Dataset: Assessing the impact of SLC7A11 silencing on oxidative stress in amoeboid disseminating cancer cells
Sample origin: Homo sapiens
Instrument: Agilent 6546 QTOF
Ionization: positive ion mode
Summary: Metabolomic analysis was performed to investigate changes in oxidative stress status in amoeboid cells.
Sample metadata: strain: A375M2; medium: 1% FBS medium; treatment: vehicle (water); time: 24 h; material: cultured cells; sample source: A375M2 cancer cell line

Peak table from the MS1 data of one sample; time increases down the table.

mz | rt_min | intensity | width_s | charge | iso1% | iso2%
244.062 | 8.50 | 8.2e3 | 5 | - | - | -
109.943 | 8.50 | 7.9e3 | 25 | - | - | -
327.153 | 8.52 | 1.8e4 | 5 | - | - | -
768.532 | 8.52 | 6.8e3 | 5 | - | - | -
261.089 | 8.52 | 6.2e3 | 5 | - | - | -
376.891 | 8.54 | 1.8e4 | 27 | - | - | -
140.949 | 8.54 | 1.3e4 | 25 | - | - | -
321.150 | 8.54 | 1.2e4 | 9 | 1 | 17 | -
119.035 | 8.54 | 1.2e4 | 7 | - | - | -
302.890 | 8.54 | 1.1e4 | 27 | - | - | -
360.017 | 8.54 | 6.1e3 | 4 | - | - | -
109.063 | 8.54 | 5.9e3 | 9 | - | - | -
727.807 | 8.54 | 5.6e3 | 7 | - | - | -
181.096 | 8.55 | 1.1e4 | 24 | - | - | -
258.880 | 8.55 | 8.0e3 | 25 | - | - | -
453.279 | 8.55 | 8.0e3 | 5 | - | - | -
158.968 | 8.55 | 7.9e3 | 24 | - | - | -
228.923 | 8.55 | 7.6e3 | 25 | - | - | -
604.789 | 8.55 | 6.3e3 | 24 | - | - | -
727.516 | 8.55 | 6.3e3 | 5 | - | - | -
100.111 | 8.55 | 5.5e3 | 7 | - | - | -
209.127 | 8.57 | 2.6e4 | 5 | 1 | 14 | -
229.153 | 8.57 | 2.6e4 | 4 | - | - | -
297.140 | 8.57 | 2.6e4 | 5 | - | - | -
246.933 | 8.57 | 2.3e4 | 27 | - | - | -
275.159 | 8.57 | 2.1e4 | 4 | - | - | -
710.077 | 8.57 | 1.7e4 | 5 | - | - | -
709.789 | 8.57 | 9.2e3 | 5 | - | - | -
188.090 | 8.57 | 7.2e3 | 4 | - | - | -
269.148 | 8.57 | 6.2e3 | 4 | - | - | -
215.138 | 8.57 | 5.8e3 | 5 | - | - | -
827.761 | 8.57 | 5.5e3 | 18 | - | - | -
362.757 | 8.59 | 2.8e4 | 5 | 2 | 52 | -
116.941 | 8.59 | 2.3e4 | 26 | - | - | -
578.363 | 8.59 | 1.9e4 | 6 | 1 | 33 | -
828.086 | 8.59 | 1.9e4 | 6 | 3 | 82 | -
709.933 | 8.59 | 1.6e4 | 6 | - | - | -
827.916 | 8.59 | 1.4e4 | 6 | 3 | 133 | -
295.092 | 8.59 | 1.3e4 | 4 | - | - | -
710.218 | 8.59 | 1.1e4 | 5 | - | - | -
710.362 | 8.59 | 8.4e3 | 8 | - | - | -
993.498 | 8.59 | 8.3e3 | 6 | - | - | -
993.299 | 8.59 | 7.7e3 | 5 | - | - | -
993.703 | 8.59 | 7.5e3 | 6 | - | - | -
724.508 | 8.59 | 7.1e3 | 4 | - | - | -
374.914 | 8.59 | 6.5e3 | 11 | - | - | -
629.397 | 8.59 | 6.2e3 | 6 | - | - | -
857.579 | 8.59 | 5.7e3 | 5 | - | - | -
102.925 | 8.60 | 2.5e4 | 26 | - | - | -
302.195 | 8.60 | 1.8e4 | 5 | - | - | -
397.216 | 8.60 | 1.1e4 | 5 | - | - | -
306.189 | 8.60 | 1.1e4 | 5 | - | - | -
710.072 | 8.60 | 8.6e3 | 7 | - | - | -
709.643 | 8.60 | 5.8e3 | 7 | - | - | -
218.938 | 8.62 | 2.8e4 | 26 | - | - | -
298.869 | 8.62 | 1.2e4 | 25 | - | - | -
335.242 | 8.62 | 1.2e4 | 5 | - | - | -
374.903 | 8.62 | 1.2e4 | 56 | 1 | 22 | -
422.198 | 8.62 | 1.1e4 | 4 | - | - | -
402.148 | 8.62 | 6.2e3 | 4 | - | - | -
345.150 | 8.64 | 2.0e4 | 6 | 1 | 17 | -
200.928 | 8.64 | 1.4e4 | 26 | - | - | -
278.905 | 8.64 | 9.4e3 | 27 | - | - | -
230.889 | 8.64 | 7.8e3 | 25 | - | - | -
438.268 | 8.64 | 7.2e3 | 4 | - | - | -
435.279 | 8.64 | 6.5e3 | 4 | - | - | -
565.313 | 8.64 | 5.9e3 | 4 | - | - | -
414.839 | 8.65 | 8.7e3 | 26 | - | - | -
351.242 | 8.65 | 6.4e3 | 12 | - | - | -
144.101 | 8.67 | 2.1e4 | 4 | - | - | -
526.359 | 8.67 | 1.5e4 | 18 | 2 | 78 | -
102.942 | 8.67 | 5.8e3 | 24 | - | - | -
286.175 | 8.69 | 2.9e4 | 5 | - | - | -
848.926 | 8.69 | 1.1e4 | 7 | 2 | 52 | -
848.758 | 8.69 | 9.3e3 | 7 | 3 | 105 | -
728.080 | 8.69 | 7.7e3 | 7 | - | - | -
988.107 | 8.70 | 3.1e4 | 6 | - | - | -
988.509 | 8.70 | 2.4e4 | 6 | - | - | -
987.906 | 8.70 | 2.4e4 | 5 | 1 | 42 | -
617.823 | 8.70 | 2.1e4 | 3 | - | - | -
824.259 | 8.70 | 2.0e4 | 6 | - | - | -
823.256 | 8.70 | 1.8e4 | 6 | - | - | -
705.794 | 8.70 | 1.8e4 | 6 | 1 | 61 | -
618.198 | 8.70 | 1.5e4 | 5 | - | - | -
244.062 | 8.70 | 1.2e4 | 4 | - | - | -
987.699 | 8.70 | 1.2e4 | 6 | - | - | -
852.753 | 8.70 | 1.2e4 | 6 | 3 | 114 | -
992.704 | 8.70 | 9.7e3 | 5 | - | - | -
727.938 | 8.70 | 9.5e3 | 6 | - | - | -
859.402 | 8.70 | 8.8e3 | 5 | - | - | -
727.796 | 8.70 | 8.7e3 | 7 | - | - | -
1234.882 | 8.70 | 8.1e3 | 4 | 2 | 83 | -
849.261 | 8.70 | 7.8e3 | 9 | - | - | -
1023.090 | 8.70 | 7.7e3 | 4 | - | - | -
727.654 | 8.70 | 7.1e3 | 9 | - | - | -
261.089 | 8.70 | 6.8e3 | 4 | - | - | -
728.224 | 8.70 | 6.7e3 | 6 | - | - | -
859.077 | 8.70 | 6.0e3 | 6 | 3 | 147 | -
1234.630 | 8.70 | 6.0e3 | 4 | 2 | 143 | -
617.697 | 8.70 | 6.0e3 | 5 | - | - | -
